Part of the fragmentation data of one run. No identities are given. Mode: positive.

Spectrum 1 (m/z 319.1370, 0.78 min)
+++ (above 50% of base peak): [319.138]
++ (15-50%): [115.095 / 158.081 / 185.168 / 219.128 / 222.102 / 233.044 / 237.986 / 296.023 / 300.033]

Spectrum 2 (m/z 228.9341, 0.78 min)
+++ (above 50% of base peak): [145.954 / 181.951 / 186.986 / 187.930 / 221.074]
++ (15-50%): [96.963 / 137.056 / 175.951 / 183.030 / 225.066]

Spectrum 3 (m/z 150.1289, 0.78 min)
+++ (above 50% of base peak): [150.128]
++ (15-50%): [132.005]
+ (below 15%): [88.011 / 105.035 / 119.020 / 132.100 / 133.012 / 139.044 / 141.048 / 147.111]

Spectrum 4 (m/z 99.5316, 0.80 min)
+++ (above 50% of base peak): [88.025 / 89.003 / 97.029]

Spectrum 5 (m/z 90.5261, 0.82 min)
+++ (above 50% of base peak): [79.017 / 88.022]
++ (15-50%): [81.522 / 88.501 / 88.529 / 90.525]

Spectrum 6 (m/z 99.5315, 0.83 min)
+++ (above 50% of base peak): [79.018 / 81.070 / 82.995 / 88.021 / 97.028]
++ (15-50%): [87.006]

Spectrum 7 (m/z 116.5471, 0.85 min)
+++ (above 50% of base peak): [105.058 / 114.044]
++ (15-50%): [86.042 / 96.032 / 105.039 / 106.041 / 114.023]
+ (below 15%): [74.940 / 115.007]

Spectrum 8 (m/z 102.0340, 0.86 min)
+++ (above 50% of base peak): [79.018 / 82.019 / 84.959 / 97.027]
++ (15-50%): [84.014 / 88.023 / 90.922 / 91.024]

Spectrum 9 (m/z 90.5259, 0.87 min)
+++ (above 50% of base peak): [88.024]
++ (15-50%): [79.020 / 87.501 / 88.507 / 88.524]
+ (below 15%): [90.525]

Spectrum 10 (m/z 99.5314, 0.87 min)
+++ (above 50% of base peak): [88.006]
++ (15-50%): [82.010 / 88.024 / 96.007 / 97.009 / 97.029]

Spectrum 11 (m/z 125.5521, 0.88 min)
+++ (above 50% of base peak): [84.961 / 91.011]
++ (15-50%): [87.027 / 89.962 / 97.992 / 102.955 / 106.992 / 111.994 / 115.027 / 117.046]

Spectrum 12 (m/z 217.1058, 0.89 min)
+++ (above 50% of base peak): [217.106]
+ (below 15%): [110.067 / 133.991 / 139.110 / 154.073 / 157.084 / 158.090 / 174.999 / 183.027 / 197.016]

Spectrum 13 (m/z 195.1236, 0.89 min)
+++ (above 50% of base peak): [133.092 / 195.122]
++ (15-50%): [89.060 / 121.024 / 123.080 / 151.093 / 152.096 / 160.032 / 166.976 / 177.109]

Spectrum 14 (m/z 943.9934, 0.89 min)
+++ (above 50% of base peak): [943.990]
++ (15-50%): [157.088 / 331.212 / 379.866 / 459.045 / 639.150 / 642.132 / 685.600 / 738.799 / 796.938]

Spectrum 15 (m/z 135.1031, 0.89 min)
+++ (above 50% of base peak): [86.982 / 88.043 / 115.061 / 115.961 / 116.973 / 117.089 / 117.958 / 135.099]
++ (15-50%): [116.004 / 125.099]

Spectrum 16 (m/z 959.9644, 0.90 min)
+++ (above 50% of base peak): [958.050 / 959.956]
++ (15-50%): [115.033 / 157.082 / 252.938 / 333.916 / 464.502 / 481.044 / 676.516 / 828.510]

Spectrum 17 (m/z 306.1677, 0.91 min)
+++ (above 50% of base peak): [147.078 / 175.072 / 306.171]
++ (15-50%): [86.098 / 132.104 / 148.076 / 161.111 / 173.060 / 240.109 / 261.036]

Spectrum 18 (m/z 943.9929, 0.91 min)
+++ (above 50% of base peak): [944.000]
++ (15-50%): [288.203 / 303.892 / 406.031 / 489.805 / 500.607 / 571.973 / 614.926 / 754.482 / 779.872]

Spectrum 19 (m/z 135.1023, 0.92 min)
+++ (above 50% of base peak): [116.988 / 117.089 / 117.961 / 121.089 / 133.051 / 135.099]
++ (15-50%): [106.904]

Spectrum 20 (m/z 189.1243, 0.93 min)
+++ (above 50% of base peak): [168.076 / 189.126]
++ (15-50%): [115.037 / 119.973 / 132.061 / 149.055 / 157.070 / 158.046 / 170.048 / 182.997]

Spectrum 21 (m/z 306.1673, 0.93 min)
+++ (above 50% of base peak): [132.102 / 147.077 / 175.072 / 219.136 / 306.165]
++ (15-50%): [133.108 / 220.140 / 229.126 / 270.148 / 288.155]

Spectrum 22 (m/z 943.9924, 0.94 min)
+++ (above 50% of base peak): [943.989]
++ (15-50%): [157.062 / 373.994 / 395.034 / 545.969 / 565.963 / 680.223 / 687.029 / 825.117 / 848.711]

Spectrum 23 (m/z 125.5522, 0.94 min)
+++ (above 50% of base peak): [84.960]
++ (15-50%): [85.948 / 96.036 / 106.023 / 109.024 / 109.063 / 110.969 / 114.941 / 117.042]
+ (below 15%): [96.051]

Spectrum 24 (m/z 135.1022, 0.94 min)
+++ (above 50% of base peak): [94.003 / 117.090 / 117.961 / 135.105]
++ (15-50%): [88.038]

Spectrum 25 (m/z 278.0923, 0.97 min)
+++ (above 50% of base peak): [219.055]
++ (15-50%): [124.988 / 128.987 / 143.000 / 145.016 / 150.020 / 163.006 / 174.089 / 215.148 / 237.066]

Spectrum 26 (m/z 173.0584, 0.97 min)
+++ (above 50% of base peak): [84.959 / 85.026 / 99.047 / 109.107 / 140.046 / 154.077 / 154.967 / 173.057]
++ (15-50%): [113.094 / 119.031]

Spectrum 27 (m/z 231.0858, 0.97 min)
+++ (above 50% of base peak): [231.085]
++ (15-50%): [99.045 / 114.042 / 150.061 / 163.062 / 164.063 / 187.132 / 189.009 / 208.056 / 209.125]

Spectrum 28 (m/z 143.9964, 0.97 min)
+++ (above 50% of base peak): [99.081 / 125.987 / 143.999]
++ (15-50%): [97.096 / 102.006 / 102.971 / 115.076 / 124.959 / 133.032 / 142.033]

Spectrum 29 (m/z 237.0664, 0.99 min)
+++ (above 50% of base peak): [154.086 / 157.077 / 171.075 / 173.046 / 189.045 / 191.064 / 209.028 / 211.029 / 219.056 / 237.068]

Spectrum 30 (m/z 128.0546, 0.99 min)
+++ (above 50% of base peak): [105.037 / 114.043]
++ (15-50%): [78.021 / 87.029 / 96.034 / 110.007 / 115.008 / 117.046 / 126.052]
+ (below 15%): [113.027]

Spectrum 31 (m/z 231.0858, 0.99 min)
+++ (above 50% of base peak): [231.084]
++ (15-50%): [98.974 / 154.076 / 157.050 / 158.999 / 166.077 / 183.081 / 187.042 / 198.230 / 207.138]

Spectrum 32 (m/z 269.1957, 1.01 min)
+++ (above 50% of base peak): [135.102]
++ (15-50%): [99.051 / 117.093 / 136.103 / 150.117 / 165.055 / 172.021 / 172.985 / 191.065 / 229.156]

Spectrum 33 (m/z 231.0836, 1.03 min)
+++ (above 50% of base peak): [86.093 / 231.083]
++ (15-50%): [83.952 / 95.063 / 118.985 / 165.104 / 184.116 / 188.122 / 198.127 / 215.072]

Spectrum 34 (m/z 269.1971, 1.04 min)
+++ (above 50% of base peak): [135.103 / 157.081 / 233.220]
++ (15-50%): [125.137 / 132.102 / 156.049 / 203.088 / 228.172 / 245.065 / 256.139]

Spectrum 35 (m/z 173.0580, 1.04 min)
+++ (above 50% of base peak): [154.078]
++ (15-50%): [99.047 / 105.034 / 130.970 / 132.004 / 146.032 / 150.015 / 152.067 / 154.014 / 155.108]

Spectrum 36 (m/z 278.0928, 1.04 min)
+++ (above 50% of base peak): [219.057 / 237.064]
++ (15-50%): [191.053 / 192.020 / 199.080 / 207.005 / 230.007 / 233.075 / 237.102 / 238.070]

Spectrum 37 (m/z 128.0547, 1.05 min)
+++ (above 50% of base peak): [105.038 / 114.045]
++ (15-50%): [87.030 / 96.034 / 110.013 / 115.006 / 117.052]
+ (below 15%): [78.021 / 115.154 / 118.028]

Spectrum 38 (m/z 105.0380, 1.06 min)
+++ (above 50% of base peak): [105.036]
++ (15-50%): [84.959 / 87.023 / 88.039 / 97.027]

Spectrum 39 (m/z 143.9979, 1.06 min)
+++ (above 50% of base peak): [84.958 / 102.977 / 104.007 / 122.023]
++ (15-50%): [96.945 / 99.085 / 113.966 / 125.094 / 125.988 / 133.032]

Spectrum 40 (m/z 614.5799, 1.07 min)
+++ (above 50% of base peak): [154.076 / 322.237 / 547.538]
++ (15-50%): [105.043 / 157.080 / 185.943 / 189.034 / 307.155 / 479.278 / 565.953]

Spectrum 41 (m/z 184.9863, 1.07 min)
+++ (above 50% of base peak): [117.979 / 126.040 / 143.960 / 161.969]
++ (15-50%): [96.038 / 127.969 / 143.991 / 145.957 / 154.089 / 166.085]

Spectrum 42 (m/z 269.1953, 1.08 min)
+++ (above 50% of base peak): [135.101 / 157.087]
++ (15-50%): [128.989 / 135.004 / 137.094 / 157.125 / 177.164 / 217.126 / 223.135 / 248.222]

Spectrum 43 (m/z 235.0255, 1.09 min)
+++ (above 50% of base peak): [157.085 / 219.051]
++ (15-50%): [148.993 / 161.013 / 162.050 / 182.997 / 187.002 / 194.943 / 209.030 / 211.023]

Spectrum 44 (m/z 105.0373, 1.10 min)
+++ (above 50% of base peak): [105.038]
++ (15-50%): [79.015 / 79.421 / 83.015 / 92.519 / 101.528]
+ (below 15%): [80.739]

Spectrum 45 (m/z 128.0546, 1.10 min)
+++ (above 50% of base peak): [105.039 / 114.042]
++ (15-50%): [86.962 / 87.027 / 96.033 / 96.051 / 113.082 / 115.050 / 117.044 / 121.855]

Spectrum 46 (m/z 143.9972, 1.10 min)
+++ (above 50% of base peak): [84.961 / 122.018 / 125.990]
++ (15-50%): [86.060 / 97.031 / 104.010 / 126.072 / 127.075 / 133.034 / 143.994]

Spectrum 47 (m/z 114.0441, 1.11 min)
+++ (above 50% of base peak): [82.510]

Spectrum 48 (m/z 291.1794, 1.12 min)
+++ (above 50% of base peak): [157.084]
++ (15-50%): [158.090]
+ (below 15%): [85.060 / 119.009 / 133.103 / 136.970 / 173.043 / 209.139 / 232.932 / 235.050]

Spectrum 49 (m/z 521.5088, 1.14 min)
+++ (above 50% of base peak): [216.806 / 498.488 / 507.499]
++ (15-50%): [234.965 / 247.932 / 345.159 / 400.054 / 451.515 / 499.488 / 508.484]

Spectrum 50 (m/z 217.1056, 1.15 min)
+++ (above 50% of base peak): [217.106]
++ (15-50%): [157.081 / 173.046]
+ (below 15%): [100.990 / 158.087 / 159.084 / 171.041 / 181.072 / 186.071 / 213.962]

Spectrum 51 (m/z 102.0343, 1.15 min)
+++ (above 50% of base peak): [79.017 / 88.023]
++ (15-50%): [97.027]
+ (below 15%): [80.950 / 84.958 / 91.024 / 92.043 / 98.035 / 100.034]

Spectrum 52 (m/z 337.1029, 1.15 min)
+++ (above 50% of base peak): [337.105]
++ (15-50%): [112.995 / 123.080 / 157.087 / 209.070 / 209.940 / 240.831 / 270.032 / 276.980 / 279.077]

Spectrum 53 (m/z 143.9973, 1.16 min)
+++ (above 50% of base peak): [84.960 / 125.989 / 127.032 / 142.062 / 143.997]
++ (15-50%): [104.012 / 117.976 / 122.020 / 125.104 / 126.972]

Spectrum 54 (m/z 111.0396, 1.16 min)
+++ (above 50% of base peak): [88.025 / 89.002 / 91.019 / 97.031 / 99.013 / 100.010 / 109.040]
++ (15-50%): [79.015 / 99.128 / 111.037]

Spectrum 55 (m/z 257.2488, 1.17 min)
+++ (above 50% of base peak): [150.974 / 257.248]
++ (15-50%): [101.062 / 173.056 / 187.987 / 197.078 / 208.030 / 223.099 / 238.948 / 245.159]

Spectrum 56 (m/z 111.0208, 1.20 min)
+++ (above 50% of base peak): [79.018 / 97.029 / 98.008]
++ (15-50%): [87.006 / 88.008 / 88.023 / 91.032 / 97.006 / 99.013 / 100.012]

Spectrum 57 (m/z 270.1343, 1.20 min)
+++ (above 50% of base peak): [132.101 / 165.053 / 181.072 / 205.109 / 270.134]
++ (15-50%): [104.883 / 117.091 / 121.026 / 133.115 / 250.101]

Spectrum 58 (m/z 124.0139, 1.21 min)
+++ (above 50% of base peak): [91.030]
++ (15-50%): [79.015 / 88.025 / 105.013 / 106.007 / 106.101]
+ (below 15%): [104.004]

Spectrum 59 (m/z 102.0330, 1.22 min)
+++ (above 50% of base peak): [79.017 / 88.023]
++ (15-50%): [97.029 / 100.033]
+ (below 15%): [80.929 / 84.960 / 89.024 / 91.026 / 92.051 / 95.123]

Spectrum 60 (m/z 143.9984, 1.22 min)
+++ (above 50% of base peak): [84.960 / 125.984 / 143.999]
++ (15-50%): [100.970 / 101.966 / 114.962 / 121.965 / 122.017 / 126.965 / 140.029]

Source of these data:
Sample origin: Homo sapiens
MS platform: maXis
Material: hand skin swab
Extract: ethanol-water (1:1)
Time: 4 months after first collection (Time2)
Method: maXis Impact, ESI positive
Dataset: Trace detection 10 volunteers 4 months later Time2
